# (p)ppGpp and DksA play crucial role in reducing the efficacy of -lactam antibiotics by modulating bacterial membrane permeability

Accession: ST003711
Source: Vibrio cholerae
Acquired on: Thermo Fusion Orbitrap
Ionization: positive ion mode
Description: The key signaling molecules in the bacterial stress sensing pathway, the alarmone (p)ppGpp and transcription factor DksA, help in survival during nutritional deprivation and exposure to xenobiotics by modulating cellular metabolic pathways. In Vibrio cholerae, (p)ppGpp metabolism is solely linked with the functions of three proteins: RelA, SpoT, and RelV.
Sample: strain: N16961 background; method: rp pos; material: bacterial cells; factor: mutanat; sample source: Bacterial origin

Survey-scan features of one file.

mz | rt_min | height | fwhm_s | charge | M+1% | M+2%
271.0901 | 1.25 | 8.1e3 | 11 | - | - | -
239.0639 | 1.25 | 7.7e3 | 9 | - | - | -
221.0591 | 1.25 | 6.8e3 | 12 | - | - | -
159.9692 | 1.25 | 5.8e3 | 200 | - | - | -
396.0553 | 1.25 | 5.0e3 | 23 | - | - | -
128.0194 | 1.25 | 4.2e3 | 9 | - | - | -
218.2196 | 1.25 | 4.2e3 | 18 | - | - | -
469.0990 | 1.25 | 3.8e3 | 30 | - | - | -
158.0448 | 1.25 | 3.6e3 | 16 | - | - | -
141.9587 | 1.28 | 1.9e4 | 64 | - | - | -
198.0373 | 1.28 | 1.3e4 | 18 | - | - | -
125.9863 | 1.28 | 1.3e4 | 16 | - | - | -
183.1015 | 1.28 | 8.8e3 | 18 | - | - | -
193.0287 | 1.28 | 8.6e3 | 9 | - | - | -
332.2796 | 1.28 | 7.2e3 | 19 | - | - | -
468.0195 | 1.28 | 6.7e3 | 16 | - | - | -
143.9969 | 1.28 | 6.2e3 | 27 | - | - | -
278.2327 | 1.28 | 6.2e3 | 9 | - | - | -
237.1851 | 1.28 | 5.0e3 | 32 | - | - | -
158.0029 | 1.28 | 4.6e3 | 23 | - | - | -
165.1275 | 1.28 | 4.4e3 | 23 | - | - | -
241.2527 | 1.28 | 3.6e3 | 16 | - | - | -
330.0731 | 1.31 | 8.9e3 | 12 | - | - | -
286.0898 | 1.31 | 7.5e3 | 9 | - | - | -
203.1642 | 1.31 | 4.6e3 | 30 | - | - | -
251.0697 | 1.31 | 4.4e3 | 7 | - | - | -
133.0319 | 1.34 | 2.3e4 | 9 | - | - | -
306.3003 | 1.34 | 1.7e4 | 25 | 1 | 18 | -
680.1101 | 1.34 | 1.6e4 | 21 | 1 | 21 | -
168.0655 | 1.34 | 1.1e4 | 11 | - | - | -
137.0459 | 1.34 | 1.1e4 | 23 | - | - | -
365.0494 | 1.34 | 1.0e4 | 23 | - | - | -
299.2945 | 1.34 | 8.7e3 | 120 | - | - | -
100.1122 | 1.34 | 4.2e3 | 21 | - | - | -
99.0918 | 1.34 | 3.2e3 | 11 | - | - | -
320.3160 | 1.37 | 2.7e4 | 50 | 1 | 22 | -
173.1649 | 1.37 | 1.8e4 | 11 | - | - | -
207.0798 | 1.37 | 1.2e4 | 9 | - | - | -
104.0530 | 1.37 | 6.6e3 | 7 | - | - | -
276.1079 | 1.37 | 6.6e3 | 18 | - | - | -
398.2902 | 1.37 | 6.2e3 | 7 | - | - | -
151.0966 | 1.37 | 6.0e3 | 46 | - | - | -
702.0922 | 1.37 | 5.0e3 | 19 | - | - | -
147.0139 | 1.37 | 4.6e3 | 19 | - | - | -
217.1588 | 1.37 | 3.2e3 | 19 | - | - | -
359.3155 | 1.37 | 2.7e3 | 11 | - | - | -
148.9758 | 1.40 | 2.7e4 | 11 | - | - | -
84.0809 | 1.40 | 6.1e3 | 51 | - | - | -
107.0009 | 1.40 | 3.3e3 | 18 | - | - | -
141.0660 | 1.40 | 2.6e3 | 14 | - | - | -
131.0340 | 1.43 | 2.0e4 | 11 | - | - | -
130.9652 | 1.43 | 1.2e4 | 35 | - | - | -
232.9969 | 1.43 | 6.8e3 | 7 | - | - | -
179.1064 | 1.43 | 3.9e3 | 14 | - | - | -
302.1721 | 1.43 | 3.7e3 | 12 | - | - | -
155.1342 | 1.43 | 3.0e3 | 18 | - | - | -
221.0845 | 1.46 | 7.2e3 | 60 | - | - | -
227.1643 | 1.46 | 5.9e3 | 21 | - | - | -
408.0294 | 1.46 | 5.4e3 | 21 | - | - | -
313.2140 | 1.46 | 3.2e3 | 21 | - | - | -
201.1121 | 1.46 | 3.0e3 | 16 | - | - | -
123.0441 | 1.49 | 5.1e3 | 41 | - | - | -
175.1482 | 1.49 | 4.0e3 | 19 | - | - | -
652.0532 | 1.49 | 3.3e3 | 18 | - | - | -
124.0524 | 1.52 | 1.5e4 | 7 | - | - | -
141.0907 | 1.52 | 8.8e3 | 11 | - | - | -
206.1387 | 1.52 | 5.5e3 | 14 | - | - | -
187.1693 | 1.52 | 3.9e3 | 11 | - | - | -
121.0166 | 1.52 | 3.9e3 | 18 | - | - | -
617.1964 | 1.52 | 3.5e3 | 57 | - | - | -
145.0351 | 1.52 | 3.0e3 | 21 | - | - | -
281.0512 | 1.55 | 1.2e4 | 37 | - | - | -
409.0196 | 1.55 | 7.9e3 | 9 | - | - | -
193.1213 | 1.55 | 5.3e3 | 23 | - | - | -
229.1547 | 1.58 | 2.0e4 | 18 | - | - | -
139.0027 | 1.58 | 1.1e4 | 12 | - | - | -
292.9592 | 1.58 | 6.5e3 | 12 | - | - | -
248.9918 | 1.58 | 6.3e3 | 9 | - | - | -
369.3518 | 1.58 | 6.1e3 | 41 | - | - | -
261.0372 | 1.58 | 5.6e3 | 7 | - | - | -
423.0084 | 1.58 | 5.1e3 | 9 | - | - | -
464.1307 | 1.58 | 4.3e3 | 34 | - | - | -
118.0500 | 1.58 | 4.0e3 | 14 | - | - | -
142.1672 | 1.58 | 3.8e3 | 42 | - | - | -
129.0183 | 1.61 | 2.9e4 | 14 | - | - | -
275.1350 | 1.61 | 2.6e4 | 16 | - | - | -
175.0238 | 1.61 | 2.1e4 | 12 | - | - | -
205.1183 | 1.61 | 1.7e4 | 12 | - | - | -
147.0289 | 1.61 | 1.6e4 | 12 | - | - | -
285.2789 | 1.61 | 1.5e4 | 149 | - | - | -
236.9982 | 1.61 | 1.5e4 | 14 | - | - | -
407.0434 | 1.61 | 1.5e4 | 11 | - | - | -
193.0343 | 1.61 | 1.5e4 | 9 | - | - | -
429.0255 | 1.61 | 1.2e4 | 9 | - | - | -
151.0754 | 1.61 | 1.2e4 | 73 | - | - | -
230.9902 | 1.61 | 1.1e4 | 11 | - | - | -
205.0707 | 1.61 | 1.0e4 | 9 | - | - | -
183.1013 | 1.61 | 9.0e3 | 14 | - | - | -
159.1128 | 1.61 | 6.7e3 | 46 | - | - | -
211.2057 | 1.61 | 6.4e3 | 237 | - | - | -
281.0085 | 1.61 | 4.8e3 | 9 | - | - | -
136.1050 | 1.61 | 4.5e3 | 16 | - | - | -
90.0632 | 1.61 | 4.0e3 | 27 | - | - | -
100.1122 | 1.61 | 3.2e3 | 9 | - | - | -
276.9868 | 1.64 | 2.0e4 | 14 | - | - | -
262.9979 | 1.64 | 1.2e4 | 12 | - | - | -
157.0132 | 1.64 | 9.5e3 | 16 | - | - | -
247.1289 | 1.64 | 9.1e3 | 11 | - | - | -
223.1603 | 1.64 | 7.1e3 | 58 | - | - | -
330.9909 | 1.64 | 6.7e3 | 11 | - | - | -
261.0092 | 1.64 | 6.2e3 | 12 | - | - | -
217.1071 | 1.64 | 5.9e3 | 97 | - | - | -
430.0885 | 1.64 | 5.4e3 | 55 | - | - | -
206.1023 | 1.64 | 3.5e3 | 30 | - | - | -
179.1795 | 1.64 | 3.4e3 | 12 | - | - | -
160.0968 | 1.64 | 3.0e3 | 12 | - | - | -
245.0769 | 1.67 | 8.2e3 | 12 | - | - | -
291.9512 | 1.67 | 7.9e3 | 14 | - | - | -
344.0912 | 1.67 | 7.0e3 | 16 | - | - | -
239.2370 | 1.67 | 5.9e3 | 170 | - | - | -
159.1016 | 1.67 | 4.2e3 | 87 | - | - | -
278.2327 | 1.67 | 3.8e3 | 48 | - | - | -
252.1887 | 1.67 | 2.8e3 | 19 | - | - | -
175.0017 | 1.70 | 2.3e4 | 11 | - | - | -
100.0394 | 1.70 | 4.0e3 | 43 | - | - | -
163.0615 | 1.73 | 1.7e4 | 18 | - | - | -
138.0429 | 1.73 | 1.3e4 | 11 | - | - | -
433.2788 | 1.73 | 1.1e4 | 7 | - | - | -
183.1015 | 1.73 | 8.9e3 | 18 | - | - | -
234.0972 | 1.73 | 7.0e3 | 30 | - | - | -
375.2369 | 1.73 | 3.4e3 | 7 | - | - | -
136.0757 | 1.73 | 3.3e3 | 16 | - | - | -
163.1118 | 1.76 | 9.8e3 | 181 | - | - | -
129.0531 | 1.76 | 5.6e3 | 23 | - | - | -
148.0969 | 1.76 | 5.4e3 | 11 | - | - | -
224.0778 | 1.76 | 4.4e3 | 16 | - | - | -
285.2424 | 1.76 | 4.2e3 | 27 | - | - | -
246.1450 | 1.76 | 3.6e3 | 14 | - | - | -
148.9758 | 1.79 | 3.1e4 | 23 | - | - | -
180.0880 | 1.79 | 2.2e4 | 14 | - | - | -
290.1347 | 1.79 | 1.4e4 | 12 | - | - | -
84.0445 | 1.79 | 9.0e3 | 18 | - | - | -
332.1454 | 1.79 | 5.6e3 | 16 | - | - | -
176.9845 | 1.79 | 3.6e3 | 18 | - | - | -
241.2526 | 1.79 | 3.4e3 | 46 | - | - | -
207.2107 | 1.79 | 3.2e3 | 21 | - | - | -
152.0319 | 1.82 | 3.2e4 | 7 | - | - | -
298.0820 | 1.82 | 2.2e4 | 179 | - | - | -
137.0598 | 1.82 | 6.1e3 | 69 | - | - | -
232.0128 | 1.82 | 5.7e3 | 9 | - | - | -
201.1849 | 1.82 | 4.4e3 | 44 | - | - | -
255.1955 | 1.82 | 3.9e3 | 9 | - | - | -
172.1413 | 1.82 | 3.4e3 | 28 | - | - | -
272.2302 | 1.82 | 3.4e3 | 19 | - | - | -
302.1721 | 1.82 | 3.2e3 | 11 | - | - | -
463.1457 | 1.85 | 1.6e4 | 374 | - | - | -
225.0430 | 1.85 | 6.7e3 | 67 | - | - | -
246.1166 | 1.85 | 5.6e3 | 14 | - | - | -
206.1984 | 1.85 | 4.1e3 | 11 | - | - | -
146.9376 | 1.85 | 3.8e3 | 87 | - | - | -
227.1642 | 1.85 | 3.2e3 | 9 | - | - | -
132.0656 | 1.87 | 1.5e4 | 14 | - | - | -
226.1590 | 1.87 | 4.9e3 | 19 | - | - | -
270.2509 | 1.87 | 4.6e3 | 23 | - | - | -
74.0683 | 1.87 | 4.6e3 | 46 | - | - | -
297.2789 | 1.87 | 4.5e3 | 74 | - | - | -
139.1392 | 1.87 | 4.2e3 | 60 | - | - | -
141.0659 | 1.87 | 3.8e3 | 23 | - | - | -
145.0860 | 1.87 | 3.7e3 | 11 | - | - | -
211.1329 | 1.87 | 3.4e3 | 12 | - | - | -
300.2616 | 1.87 | 3.1e3 | 11 | - | - | -
154.0475 | 1.90 | 1.1e4 | 11 | - | - | -
255.2683 | 1.90 | 1.0e4 | 186 | - | - | -
162.0584 | 1.90 | 9.1e3 | 9 | - | - | -
233.1132 | 1.90 | 7.2e3 | 12 | - | - | -
193.1223 | 1.90 | 6.1e3 | 16 | - | - | -
373.0807 | 1.90 | 5.8e3 | 64 | - | - | -
187.0965 | 1.90 | 4.7e3 | 14 | - | - | -
345.0645 | 1.90 | 4.5e3 | 23 | - | - | -
158.0812 | 1.90 | 3.4e3 | 21 | - | - | -
128.1071 | 1.90 | 3.4e3 | 18 | - | - | -
359.2105 | 1.90 | 3.3e3 | 25 | - | - | -
183.1744 | 1.93 | 1.3e4 | 259 | - | - | -
354.0576 | 1.93 | 9.1e3 | 18 | - | - | -
248.9675 | 1.93 | 6.4e3 | 50 | - | - | -
112.0839 | 1.93 | 4.0e3 | 51 | - | - | -
236.2091 | 1.93 | 4.0e3 | 27 | - | - | -
121.0165 | 1.93 | 3.3e3 | 14 | - | - | -
173.0799 | 1.93 | 3.2e3 | 12 | - | - | -
101.0234 | 1.93 | 3.1e3 | 12 | - | - | -
151.1482 | 1.96 | 8.6e3 | 35 | - | - | -
117.0547 | 1.96 | 5.5e3 | 189 | - | - | -
107.9669 | 1.96 | 5.5e3 | 25 | - | - | -
189.0006 | 1.96 | 5.0e3 | 50 | - | - | -
225.1961 | 1.96 | 4.8e3 | 78 | - | - | -
175.1481 | 1.96 | 4.7e3 | 16 | - | - | -
278.1833 | 1.96 | 4.6e3 | 30 | - | - | -
143.9591 | 1.96 | 3.8e3 | 12 | - | - | -
239.1490 | 1.96 | 3.2e3 | 12 | - | - | -
152.0165 | 1.96 | 2.9e3 | 12 | - | - | -
